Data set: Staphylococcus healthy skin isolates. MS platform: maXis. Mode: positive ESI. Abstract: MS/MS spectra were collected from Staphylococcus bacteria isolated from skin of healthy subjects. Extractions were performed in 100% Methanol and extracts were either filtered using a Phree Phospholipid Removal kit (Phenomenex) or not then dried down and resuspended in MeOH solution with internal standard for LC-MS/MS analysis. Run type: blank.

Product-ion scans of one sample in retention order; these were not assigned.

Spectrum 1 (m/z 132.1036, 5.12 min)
86.1007; I=39
89.0600; I=23
132.1028; I=100

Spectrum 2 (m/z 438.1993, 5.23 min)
157.0673; I=10
271.0887; I=5
282.0752; I=9
359.0661; I=5
435.7536; I=8
436.0510; I=3
438.1979; I=100

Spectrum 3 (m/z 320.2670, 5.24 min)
80.9534; I=9
107.9680; I=19
190.0428; I=10
203.1402; I=4
205.1710; I=13
250.0306; I=8
261.0749; I=7
275.2425; I=13
276.2426; I=17
301.2336; I=4
303.2445; I=100
304.2432; I=11

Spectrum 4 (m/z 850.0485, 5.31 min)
175.9904; I=6
195.1104; I=6
233.9211; I=5
245.9394; I=10
246.0132; I=7
259.9424; I=5
299.9289; I=9
301.0526; I=9
313.2113; I=7
320.9119; I=7
391.9672; I=5
437.2021; I=13
438.2084; I=6
451.9178; I=6
471.9256; I=6
508.7455; I=6
523.9620; I=10
543.9583; I=10
635.9781; I=8
655.9161; I=6
655.9573; I=6
675.9803; I=23
694.9857; I=7
807.8865; I=14
808.0022; I=100
808.1635; I=5
808.9958; I=16
850.0576; I=41

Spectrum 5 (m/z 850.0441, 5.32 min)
227.9299; I=9
236.9698; I=6
239.9885; I=7
248.9211; I=6
287.9777; I=6
299.9285; I=10
339.9014; I=6
339.9395; I=6
358.9601; I=6
361.9555; I=6
368.9739; I=6
411.9518; I=9
431.9527; I=6
451.9800; I=9
453.9474; I=6
472.9456; I=6
523.9636; I=9
569.9426; I=6
675.9295; I=8
675.9828; I=7
676.9789; I=6
696.7750; I=5
807.8580; I=7
807.9158; I=10
807.9880; I=100
808.9280; I=8
808.9955; I=18
850.0427; I=33

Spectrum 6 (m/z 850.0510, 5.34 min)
225.9292; I=6
226.9984; I=7
232.9288; I=6
234.9641; I=5
239.1579; I=5
248.9172; I=6
258.9659; I=6
297.9151; I=7
369.9494; I=9
421.9854; I=6
431.9476; I=7
437.1878; I=5
451.9602; I=6
479.9575; I=6
495.0759; I=5
501.0266; I=6
523.8746; I=5
543.9259; I=5
543.9838; I=6
563.9940; I=7
675.9771; I=11
695.9943; I=10
807.5522; I=5
807.8141; I=5
807.9183; I=11
807.9958; I=100
808.9009; I=5
809.0128; I=29

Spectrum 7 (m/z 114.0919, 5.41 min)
114.0626; I=53
114.0910; I=100
114.1087; I=27
114.2718; I=6

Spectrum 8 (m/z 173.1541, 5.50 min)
89.0546; I=13
103.0784; I=43
111.9590; I=13
117.0911; I=11
128.1016; I=18
149.9378; I=9
155.1077; I=16
155.1409; I=12
156.1065; I=6
173.1566; I=100

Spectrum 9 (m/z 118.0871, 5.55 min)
118.0675; I=24
118.0889; I=100
118.2257; I=5

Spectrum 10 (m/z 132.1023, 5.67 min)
86.1003; I=17
132.1026; I=100

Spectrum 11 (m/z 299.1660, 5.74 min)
137.1341; I=41
219.0594; I=55
239.2424; I=35
253.0451; I=32
257.2468; I=27
262.2246; I=54
263.1981; I=39
282.2853; I=100

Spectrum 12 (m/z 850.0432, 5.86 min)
227.9281; I=6
246.9261; I=7
248.9164; I=8
268.0064; I=6
279.1596; I=10
299.9295; I=11
318.9255; I=8
339.9330; I=7
348.9639; I=7
360.9279; I=8
368.9645; I=8
383.9356; I=7
410.9901; I=9
451.9609; I=12
471.9549; I=12
544.9197; I=6
563.9301; I=8
574.3425; I=6
584.9474; I=12
675.9874; I=29
693.9648; I=9
807.7234; I=7
807.8433; I=8
808.0052; I=100
808.9453; I=8
809.0131; I=15
809.9652; I=8
810.0211; I=15

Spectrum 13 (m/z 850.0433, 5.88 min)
184.9676; I=6
206.9993; I=5
235.9543; I=5
246.1835; I=6
246.9213; I=6
247.9332; I=6
248.9152; I=6
250.9211; I=7
267.0231; I=6
299.9312; I=8
307.0927; I=7
320.9119; I=6
367.0791; I=5
369.1496; I=5
410.8365; I=4
431.9466; I=5
543.9475; I=7
563.9763; I=7
581.9267; I=5
583.9755; I=4
655.9346; I=7
675.9647; I=17
676.9578; I=5
807.7718; I=6
807.9968; I=100
808.9048; I=6
809.0143; I=24
850.0426; I=45

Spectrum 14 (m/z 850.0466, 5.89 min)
184.9641; I=6
236.9670; I=6
245.9363; I=7
248.9135; I=6
271.1079; I=5
271.9314; I=9
288.0037; I=6
307.9866; I=6
317.9342; I=7
359.9536; I=5
389.9291; I=7
389.9899; I=5
407.1876; I=7
451.9363; I=7
483.6951; I=5
563.9310; I=8
563.9720; I=12
583.9333; I=5
586.9229; I=9
635.9690; I=5
667.6278; I=6
675.9830; I=17
695.9655; I=5
697.0026; I=5
807.9918; I=100
808.9792; I=27
809.9914; I=10
850.0419; I=49

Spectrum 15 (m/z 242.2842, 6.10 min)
181.1194; I=7
242.2840; I=100

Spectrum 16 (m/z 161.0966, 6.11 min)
91.0695; I=4
146.0644; I=30
161.0937; I=100

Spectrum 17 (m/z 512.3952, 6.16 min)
101.0233; I=9
102.0965; I=7
123.1169; I=8
177.0323; I=7
233.1785; I=8
255.2277; I=37
256.2388; I=14
258.8051; I=4
290.1119; I=7
311.2545; I=6
312.2348; I=16
312.2848; I=18
313.3004; I=10
314.2748; I=10
335.1493; I=5
371.8975; I=3
430.9335; I=7
453.9966; I=7
474.2678; I=4
494.9182; I=5
509.2869; I=3
512.3937; I=100

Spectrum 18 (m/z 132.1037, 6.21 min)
86.0980; I=16
87.2800; I=6
132.1035; I=100

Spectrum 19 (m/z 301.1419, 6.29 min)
184.1765; I=61
241.1424; I=65
258.2481; I=100
282.0609; I=91

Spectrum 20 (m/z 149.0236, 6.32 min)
114.9662; I=17
149.0248; I=100

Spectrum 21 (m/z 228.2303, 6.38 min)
86.0978; I=21
206.1593; I=10
211.1698; I=12
228.2275; I=100

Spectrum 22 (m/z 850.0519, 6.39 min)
106.0286; I=6
201.1183; I=6
224.8598; I=4
227.9275; I=6
246.9363; I=5
248.9237; I=5
256.9655; I=5
285.0003; I=6
312.7661; I=5
317.9323; I=6
319.9340; I=5
320.9254; I=7
370.9679; I=4
411.9218; I=10
451.8917; I=6
471.9561; I=4
543.9585; I=8
635.9665; I=5
655.9638; I=6
675.9506; I=8
676.0084; I=9
770.4030; I=5
807.9236; I=21
808.0034; I=100
808.9469; I=7
809.0170; I=27
824.1198; I=5
850.0417; I=30

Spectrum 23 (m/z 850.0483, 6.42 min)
195.1075; I=6
219.1143; I=8
227.9279; I=8
229.0316; I=5
233.1112; I=7
254.9322; I=7
264.9782; I=5
317.9212; I=5
319.9200; I=11
344.9459; I=5
432.9562; I=6
457.8737; I=5
491.9608; I=6
563.7416; I=5
563.9695; I=9
564.9738; I=5
591.9655; I=7
593.9757; I=6
675.9457; I=9
675.9879; I=23
800.7617; I=7
806.1583; I=8
807.9038; I=10
807.9984; I=100
808.8259; I=5
808.9985; I=25
809.8695; I=5
850.0463; I=38

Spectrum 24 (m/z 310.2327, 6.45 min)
80.9503; I=37
123.0457; I=11
123.1200; I=15
153.1178; I=4
169.1291; I=11
181.0861; I=100
182.0777; I=17
233.1801; I=14
237.1218; I=36
237.1495; I=29
238.1614; I=14
275.2135; I=13
293.2007; I=11
304.0500; I=11
310.2341; I=42

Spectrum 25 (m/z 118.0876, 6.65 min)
98.9506; I=9
118.0876; I=100

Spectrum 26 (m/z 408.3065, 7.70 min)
139.0554; I=4
151.0835; I=6
164.1055; I=11
178.0834; I=6
178.1155; I=8
180.0842; I=7
180.1016; I=15
191.1431; I=9
192.1359; I=9
193.0733; I=5
206.1523; I=16
207.1488; I=5
220.1720; I=12
221.1731; I=17
222.1872; I=16
225.0824; I=4
236.1610; I=90
236.2044; I=4
237.1634; I=13
237.2651; I=5
250.1801; I=100
251.1812; I=10
266.1504; I=8
266.1700; I=12
267.1708; I=5
294.1677; I=14
362.2294; I=4
362.2989; I=8

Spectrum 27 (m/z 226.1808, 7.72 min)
94.9414; I=7
95.0888; I=12
95.1113; I=12
109.0607; I=11
109.1011; I=10
124.1231; I=11
127.0733; I=15
127.1043; I=11
135.1064; I=21
137.0938; I=16
150.1322; I=9
155.1039; I=19
163.1313; I=8
163.1505; I=19
173.1101; I=9
173.1333; I=60
174.1142; I=8
174.1421; I=9
191.1418; I=28
192.1494; I=14
193.1573; I=16
198.1888; I=7
208.1730; I=17
209.1220; I=15
209.1487; I=45
209.1682; I=40
210.1593; I=10
226.1768; I=100

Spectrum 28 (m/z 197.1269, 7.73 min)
156.0493; I=7
197.1248; I=100

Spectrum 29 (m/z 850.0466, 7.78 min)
106.9690; I=10
165.9417; I=12
204.0153; I=8
236.9602; I=9
245.9315; I=10
247.9325; I=15
248.9211; I=15
283.1531; I=11
339.9358; I=9
359.9316; I=7
365.9521; I=8
378.9333; I=8
400.9186; I=9
445.9742; I=9
452.7624; I=8
489.3237; I=9
519.0073; I=8
535.4326; I=8
543.9822; I=7
594.9014; I=7
675.9058; I=8
675.9786; I=14
695.9825; I=8
765.9033; I=10
771.9476; I=8
807.8681; I=7
807.9984; I=100
808.9990; I=25

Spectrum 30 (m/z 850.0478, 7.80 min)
167.9341; I=8
227.9209; I=11
245.9355; I=11
249.8939; I=9
289.9071; I=10
312.9497; I=9
320.9465; I=10
321.0290; I=8
339.9378; I=12
357.9456; I=8
359.9208; I=9
359.9513; I=11
372.8965; I=9
442.9657; I=9
491.3936; I=11
499.2083; I=10
521.2008; I=9
543.9426; I=17
544.9215; I=9
563.9786; I=8
635.9994; I=9
655.9789; I=26
675.9896; I=22
695.9401; I=8
807.8256; I=10
808.0073; I=100
809.0037; I=40
850.0594; I=19
